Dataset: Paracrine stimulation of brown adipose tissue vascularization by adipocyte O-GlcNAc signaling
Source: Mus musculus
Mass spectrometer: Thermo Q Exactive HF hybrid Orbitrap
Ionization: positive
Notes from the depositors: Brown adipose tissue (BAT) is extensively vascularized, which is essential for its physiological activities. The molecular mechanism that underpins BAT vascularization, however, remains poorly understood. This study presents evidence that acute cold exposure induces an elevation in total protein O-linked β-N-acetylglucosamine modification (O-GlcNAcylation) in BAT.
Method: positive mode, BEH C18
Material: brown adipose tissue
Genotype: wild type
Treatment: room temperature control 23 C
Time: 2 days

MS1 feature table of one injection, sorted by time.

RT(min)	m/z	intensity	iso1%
0.69	214.051	4.5e6	-
0.69	75.044	4.4e6	-
0.69	93.055	3.8e6	-
0.69	176.140	3.6e6	-
0.69	173.092	3.5e6	-
0.69	427.095	2.4e6	18
0.69	144.066	2.4e6	-
0.69	148.097	2.2e6	-
0.69	233.150	2.1e6	-
0.69	186.106	2.1e6	-
0.69	175.108	2.0e6	-
0.69	193.068	1.8e6	-
0.69	148.133	1.7e6	-
0.69	141.066	1.5e6	-
0.69	153.102	1.4e6	-
0.69	245.113	1.3e6	-
0.69	277.212	1.3e6	-
0.69	361.165	1.2e6	-
0.69	104.071	1.2e6	-
0.69	85.028	1.2e6	-
0.69	385.129	1.1e6	-
0.69	187.108	1.1e6	-
0.69	146.081	1.0e6	-
0.69	355.110	8.8e5	-
0.69	284.126	8.7e5	-
0.69	136.062	8.4e5	-
0.69	80.050	8.2e5	-
0.69	242.114	7.8e5	-
0.69	155.082	7.6e5	-
0.69	161.092	7.5e5	-
0.69	117.068	7.5e5	-
0.69	270.110	6.6e5	-
0.69	98.060	5.9e5	-
0.69	226.155	5.7e5	-
0.69	135.115	5.5e5	-
0.69	214.553	5.4e5	-
0.69	261.156	5.0e5	-
0.69	268.052	4.6e5	-
0.69	226.082	4.6e5	-
0.69	186.077	4.4e5	-
0.69	97.029	4.1e5	-
0.69	164.022	3.5e5	-
0.69	252.078	3.5e5	-
0.69	292.103	3.0e5	-
0.70	167.118	4.6e6	-
0.70	324.059	4.0e6	-
0.70	262.128	3.6e6	14
0.70	245.077	3.0e6	-
0.70	213.124	1.9e6	-
0.70	141.102	1.6e6	-
0.70	284.099	1.5e6	-
0.70	321.202	1.4e6	-
0.70	194.118	1.4e6	-
0.70	229.155	1.3e6	-
0.70	166.086	1.3e6	-
0.70	144.102	1.2e6	-
0.70	174.160	1.2e6	-
0.70	268.104	1.0e6	-
0.70	192.087	9.6e5	-
0.70	222.097	9.5e5	-
0.70	177.992	8.6e5	-
0.70	196.064	8.6e5	-
0.70	97.076	8.6e5	-
0.70	189.124	8.6e5	-
0.70	206.139	8.5e5	-
0.70	131.011	8.4e5	-
0.70	380.131	8.2e5	-
0.70	138.053	7.6e5	-
0.70	449.074	7.6e5	-
0.70	221.059	7.3e5	-
0.70	170.066	7.0e5	-
0.70	250.015	7.0e5	-
0.70	233.113	6.9e5	-
0.70	145.050	6.9e5	-
0.70	158.118	6.2e5	-
0.70	291.070	6.0e5	-
0.70	186.088	5.9e5	-
0.70	234.041	5.9e5	-
0.70	130.098	5.8e5	-
0.70	183.113	5.8e5	-
0.70	217.155	5.5e5	-
0.70	400.158	5.4e5	-
0.70	199.108	5.1e5	-
0.70	192.057	5.0e5	-
0.70	215.049	4.7e5	-
0.70	370.091	4.4e5	-
0.70	205.987	4.3e5	-
0.70	254.069	4.2e5	-
0.70	189.992	4.2e5	-
0.70	447.068	4.2e5	-
0.70	270.083	4.1e5	-
0.70	226.105	3.8e5	-
0.70	224.128	3.7e5	-
0.70	383.105	3.5e5	-
0.70	273.084	3.5e5	-
0.70	215.139	3.2e5	-
0.70	332.145	3.2e5	-
0.70	152.038	3.1e5	-
0.70	219.134	3.0e5	-
0.71	307.122	2.7e6	-
